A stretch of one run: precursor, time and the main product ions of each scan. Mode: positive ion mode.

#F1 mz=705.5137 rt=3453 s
s (over 30%) | 184.0444	687.7171	686.7570
m (10 to 30%) | 647.7030	365.3137	366.2795	564.6330	579.4019	364.2720	649.6356	185.0056
w (up to 10%) | 392.4483	645.7498	578.4183	367.3703	391.2844	393.3974	688.7495	487.4857	339.3830	669.7565	644.6494	227.2265	658.7949	563.7251	311.3543	668.8958	255.2810	606.6979	219.1854	519.6918	648.5969	380.4404	478.5688	342.3068	567.5116

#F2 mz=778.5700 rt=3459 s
s (over 30%) | 393.3555	392.3637	760.7034	394.3243	390.3397	386.3290
m (10 to 30%) | 387.3232	184.0664	385.3275	759.6559	389.3576
w (up to 10%) | 637.6602	186.0323	185.0554	721.7709	734.6368	761.6610	283.2736	394.9922

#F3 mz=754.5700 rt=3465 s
s (over 30%) | 365.3145	364.3271	613.6640	366.2834	390.3425	736.6636	711.5828	391.3240
m (10 to 30%) | 389.3527	695.6025
w (up to 10%) | 735.6353	392.2995	393.3675	266.3057	612.8619	363.6738	631.7140	366.9156	394.4135

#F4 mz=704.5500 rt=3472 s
s (over 30%) | 184.0730	340.2926	341.2954	339.2891
w (up to 10%) | 365.2648	314.2772	364.2605	366.2656	313.2746	185.0774	315.2803	563.5385	266.2833	267.2880	135.1171	97.1011

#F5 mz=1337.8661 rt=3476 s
s (over 30%) | 971.9020	1135.1149	1320.2661	1280.3931	865.7854	1134.0177	711.8467	770.8827	826.9358	606.8568	1117.2360	1202.1023
m (10 to 30%) | 915.0087	564.6141	1287.8624	674.4698	800.8737	1059.0402	970.9551	974.8308	729.6744	955.1909	612.3704	524.6556	626.7551	353.2756	408.3926	774.8512	918.8671	1221.2141	1168.7823	1322.0117	1236.4656	1223.6307	1212.1909	273.9870

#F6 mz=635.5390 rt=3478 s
s (over 30%) | 579.4930	307.3670	617.7643
m (10 to 30%) | 509.4084	618.6580
w (up to 10%) | 523.4501	492.5194	309.3328	616.7982	307.9821	599.8182	561.6749	327.4021	577.7006	538.7795	600.6714	575.7141	491.5454

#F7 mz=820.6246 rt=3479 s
s (over 30%) | 679.7068	184.0258
m (10 to 30%) | 283.2710
w (up to 10%) | 311.3403	255.2405	761.7653

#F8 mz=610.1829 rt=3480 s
s (over 30%) | 355.0695
m (10 to 30%) | 285.0095	221.0840	299.0616	239.0946	149.0448	281.0511	400.9845	415.0363
w (up to 10%) | 418.9951	167.0553	344.9761	266.9987	225.0426	489.0551	283.2633

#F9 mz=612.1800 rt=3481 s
s (over 30%) | 357.0672	355.0695	356.0701
m (10 to 30%) | 221.0839	285.0093	149.0447	299.0616	287.0062	239.0945	301.0585	402.9821	417.0343	223.0806	286.0096	281.0508
w (up to 10%) | 420.9926	283.0479	222.0844	167.0553	300.0617	241.0912	240.0951	151.0414	415.0352	346.9744	282.0513	401.9848	416.0370	400.9826	266.9976	225.0429	491.0546	344.9758	418.9945	150.0436	268.9947

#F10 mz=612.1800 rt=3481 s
s (over 30%) | 357.0806	355.1225	356.0972
w (up to 10%) | 579.1924	595.0699	373.1082	281.0358	283.1629	221.0747	371.1379	372.1464	555.4289	357.9620	223.0566	282.0468

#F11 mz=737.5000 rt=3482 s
s (over 30%) | 368.3517
m (10 to 30%) | 311.2939	123.1167	184.0731	102.0913
w (up to 10%) | 185.0765	186.0773	394.3673	116.1068	146.9816

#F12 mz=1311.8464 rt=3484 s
s (over 30%) | 746.7177	744.8278	753.5604
m (10 to 30%) | 1294.4932	971.9214	912.9462	751.5460	1037.0361	902.0787	1218.2992	317.0170	970.9926	1028.0271	879.6113	747.3496	617.7488	1267.6045	476.4339	458.3462	1111.0438	1020.7955	774.9208	1238.2162
w (up to 10%) | 671.8473	935.8702	1276.1118	705.6765	769.8739	960.2349	256.8880	876.2894	1222.0649	929.3224	699.1122	457.5564	1150.2336

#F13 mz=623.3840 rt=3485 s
s (over 30%) | 511.2600	455.1973
m (10 to 30%) | 567.3219
w (up to 10%) | 399.1351	623.3849

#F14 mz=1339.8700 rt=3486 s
s (over 30%) | 774.8024
m (10 to 30%) | 1321.9763	1118.9406	1285.6700	800.8204	566.8608	775.9739	868.0168	619.7488	1136.7916	769.6311
w (up to 10%) | 555.6957	409.2265	756.7057	827.9008	771.8826	853.6382	1304.3014	630.3243	713.6672	501.4479	1141.4736	602.7816	1234.3586	608.9578	1135.8196	791.6410	772.9088	1168.5095	586.5283	1077.8346	760.5829	1052.1940	786.7590	1026.9446	567.7263

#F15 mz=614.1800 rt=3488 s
s (over 30%) | 357.0674	359.0649	358.0675	287.0064
m (10 to 30%) | 149.0447	356.0700	301.0585	223.0802	355.0699	221.0839	241.0913	285.0095	283.0482	151.0416	286.0093	239.0946	402.9825	222.0845	404.9796	288.0074
w (up to 10%) | 299.0618	300.0617	419.0319	167.0552	289.0034	302.0594	240.0950	303.0565	417.0351	422.9898	403.9821	420.9926	150.0438	418.0344	282.0508	281.0517

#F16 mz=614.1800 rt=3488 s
s (over 30%) | 357.1195	359.0827	358.1022
m (10 to 30%) | 356.1303	355.1343	597.1060	581.2061
w (up to 10%) | 283.0808	373.1377	223.1038	374.1238	375.1740	221.1407	284.0557	557.4503	595.6492

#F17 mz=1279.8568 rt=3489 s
s (over 30%) | 729.6266	1129.0491	703.2556	1261.9784	631.9038	969.7596	487.4104	670.6108	975.8896	1215.1567	688.5166	1218.2048	1022.9009	936.0605	1192.4642	653.5337	695.5209	443.4225	1104.2562	909.8815	989.9053	669.5925	629.5394	586.4429	890.8560	548.7247	761.3110	1194.5557
m (10 to 30%) | 1204.2976	1242.1995	1245.4407	925.5293	728.0346	747.8615	613.4324	556.1718

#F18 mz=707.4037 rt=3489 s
s (over 30%) | 351.4134	690.3058	184.0945	322.1023
m (10 to 30%) | 333.3961	565.6902	688.8093
w (up to 10%) | 566.6788	580.4928	609.7112	651.6218	564.6500	366.3763	581.5518	583.6521	185.0736	365.4382	367.4077	687.8992

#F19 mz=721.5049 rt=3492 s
s (over 30%) | 184.0384
m (10 to 30%) | 663.5181	185.0387
w (up to 10%) | 186.1166	705.6461

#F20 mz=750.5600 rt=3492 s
s (over 30%) | 184.0731	707.4977	164.0083
m (10 to 30%) | 185.0770	186.0773	120.9660	587.5322	387.2885
w (up to 10%) | 441.2359	495.2524	361.2731	609.5289	412.2652	359.2573	239.1698	392.2701	608.0482	386.1369	190.9048	145.1891	701.5091	333.8828

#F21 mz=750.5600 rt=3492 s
s (over 30%) | 707.6082	364.2868	392.3403	390.3298	732.7816	184.0064	387.3382
m (10 to 30%) | 663.5605	359.3296	609.6131	185.0290	361.3122	412.3903
w (up to 10%) | 626.6556	733.7036	186.1799	627.6529	365.4053	708.6509	732.0220	625.6788	587.7133	366.3517	164.0822	386.4132	187.1268	652.7295	565.7074	441.3867	459.3823

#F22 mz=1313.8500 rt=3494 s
s (over 30%) | 1022.9547	746.8275	1296.2008
m (10 to 30%) | 1267.0035	774.8345	1057.7354	1059.8999
w (up to 10%) | 1295.2616	760.9590	950.0607	747.8594	1270.1482	1282.3153	710.7067	471.5083	1252.1002	1265.1494	748.7189	648.8527	1151.8290	679.5433	908.5424	1305.5796	833.8630	775.6984	1253.9025	972.1447	1240.0875	776.7329	745.5985	709.7065	402.3487	1251.2389	744.8091	1117.1677	907.7993

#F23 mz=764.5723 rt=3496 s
s (over 30%) | 378.3058	184.0125	387.3259
m (10 to 30%) | 579.6619	746.7637	623.6903	663.5115	406.4521	185.0318
w (up to 10%) | 186.1038	404.4392	359.4089	392.3964	379.3702	376.4487	361.3683	745.9712

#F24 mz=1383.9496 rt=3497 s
s (over 30%) | 1229.2479	800.6271	1233.8258	1272.2462	1302.7679	1137.9124	1350.2511	801.7366	1367.3478	640.6479	1349.2852	465.7687	1366.4290	816.9591	1047.8177	1347.5811	748.9559	742.5225	1174.5817	1021.0049
m (10 to 30%) | 491.7217	1260.1707	1356.6980	544.1437	352.7863	1139.6652	960.5328	1278.2524	1221.4777	1157.1328	814.4093	1318.9532	1212.2441	1135.0172	488.3932	844.4713

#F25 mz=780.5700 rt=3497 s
s (over 30%) | 639.6862
m (10 to 30%) | 393.3605	392.3497	394.3240	638.7036	762.7100	388.3354	389.3606
w (up to 10%) | 391.3774	390.3510	387.3304	637.6852	761.8073	721.6482	184.0139	745.7827

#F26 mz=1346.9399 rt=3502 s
s (over 30%) | 1143.9589
m (10 to 30%) | 657.9069	763.9490	982.0404	1142.6669	1315.4169	639.8030	872.4316	556.6774	742.2717	1311.5763	1267.8098	275.9655	1299.8026	443.4026
w (up to 10%) | 1086.9431	962.9175	1277.1503	1132.4800	339.0461	580.5499	1260.5519	902.7681	1320.5203	820.1078	1254.2191	719.3204	1280.9678	1230.0817	1199.2910	571.4337	448.2067	389.6995	1323.7198	661.2059	927.3115

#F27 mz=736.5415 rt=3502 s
s (over 30%) | 184.0730	295.3187	294.3151
m (10 to 30%) | 185.0767	186.0773	551.3331	495.2620
w (up to 10%) | 296.3217	607.3905	124.9997

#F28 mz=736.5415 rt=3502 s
s (over 30%) | 663.5652	184.0435
m (10 to 30%) | 295.3422
w (up to 10%) | 185.0522	607.5941	664.5571	718.7941	701.7352	186.1079	719.6652

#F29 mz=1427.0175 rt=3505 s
s (over 30%) | 1403.6400	1409.3534	725.4279	1381.0521	764.5182	849.0497	1272.9192	1159.4056	762.7072	792.9286
m (10 to 30%) | 761.4763	1185.1497	577.7534	537.8547	1265.9395	589.1158	1228.9360	530.6361	353.3574	961.8523	737.0614	524.9653	1223.9724	506.2068	460.6870	384.3722	730.9234	1000.4622	1216.7828
w (up to 10%) | 571.9539	502.3832	649.8792	963.7789	1416.1938	1239.4027	420.6711

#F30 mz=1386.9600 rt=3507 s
s (over 30%) | 1021.8562	1369.1857	746.6740	1185.0518	913.2035	820.8187	1321.9203	1310.3156	1335.9517	796.6963	1023.6251
m (10 to 30%) | 1098.6611	282.9098	1186.9585	512.7399	307.3339	1103.6067	738.0852	986.6359	1097.9691	802.4835	640.5333	345.1702	831.5684	1370.8317	1378.5753	1330.8059	660.3551	798.8737	829.4861	976.7076	1037.7219	652.6314	713.8824	559.5703	1162.4968

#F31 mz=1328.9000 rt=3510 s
s (over 30%) | 663.7573	665.6953	664.6735	666.4882	607.5576	609.5879	496.3006	497.3835	608.5941	551.4485	495.3687
m (10 to 30%) | 553.4803	552.4382	439.4410	762.7638	610.5054
w (up to 10%) | 810.5077	566.6913	440.2293	413.1076	1160.6758	1031.0808	956.8268	763.6149	498.3475	692.5005	1239.6141	1008.4299	790.3395	818.4570	622.0345	1037.0378	861.3915	784.4972	631.6022	730.6387

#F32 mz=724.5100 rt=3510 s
s (over 30%) | 681.5990	665.5905
m (10 to 30%) | 311.3278	364.4019	664.7902	706.7206
w (up to 10%) | 184.1530	361.4453	609.4387	186.0571	386.3441	599.6707	608.5996	600.6630	596.7871	705.9144	663.7451	583.7568	365.2504	666.7126

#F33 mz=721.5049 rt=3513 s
s (over 30%) | 184.1036	580.7601
m (10 to 30%) | 579.7930
w (up to 10%) | 185.1619	693.2936	483.4491

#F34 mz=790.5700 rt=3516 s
s (over 30%) | 184.0628	605.6468
m (10 to 30%) | 184.9848
w (up to 10%) | 747.5787	406.3744	186.0093	649.7339	772.7501

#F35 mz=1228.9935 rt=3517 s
s (over 30%) | 789.7056	1184.1683	587.8075	989.6053	658.4960	1031.5706	595.5367	887.7456	906.0621	577.4924	984.2363	843.8810	1212.2599	879.6625	822.8013	1015.7494	1128.0612
m (10 to 30%) | 614.8831	1213.4136	762.7230	570.4922	813.0134	1082.0676	1018.9490	600.7906	1156.3098	572.9120	1189.8314	1131.7545	1049.5472	768.3881	1126.1694	746.9425	973.5479
w (up to 10%) | 529.4697	317.7853

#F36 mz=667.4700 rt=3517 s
s (over 30%) | 498.2744	499.2776	555.3403	554.3380	497.2715
m (10 to 30%) | 442.2135	611.4012	496.2634	441.2082
w (up to 10%) | 553.3351	443.2130	610.4055	311.2371	439.1855	608.3868	552.3076	426.9556	428.7967	311.1562	532.6479	232.2039	262.1663	427.3380	192.2113	411.9181	262.7775	184.1759

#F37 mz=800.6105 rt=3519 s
s (over 30%) | 184.0282	757.6145
m (10 to 30%) | 659.6890	741.6201	677.6733
w (up to 10%) | 414.3774	507.3605	489.4029	657.7859	658.8351

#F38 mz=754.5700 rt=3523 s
s (over 30%) | 613.6682	393.3655
m (10 to 30%) | 392.3552	394.3608	736.7113
w (up to 10%) | 362.3469	363.3556	361.3302	390.3735

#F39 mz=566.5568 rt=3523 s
s (over 30%) | 548.7072
m (10 to 30%) | 549.7546
w (up to 10%) | 310.3474	493.5337

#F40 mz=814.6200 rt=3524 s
s (over 30%) | 184.0942
m (10 to 30%) | 629.6962	185.0276
w (up to 10%) | 186.0353	796.8955	755.6649

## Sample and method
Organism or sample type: Homo sapiens
Mass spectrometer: LTQ Orbitrap Velos
Method: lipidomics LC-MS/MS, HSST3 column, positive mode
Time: 36 h
Material: primary lung fibroblasts
Treatment: mock infection (control)
Dataset: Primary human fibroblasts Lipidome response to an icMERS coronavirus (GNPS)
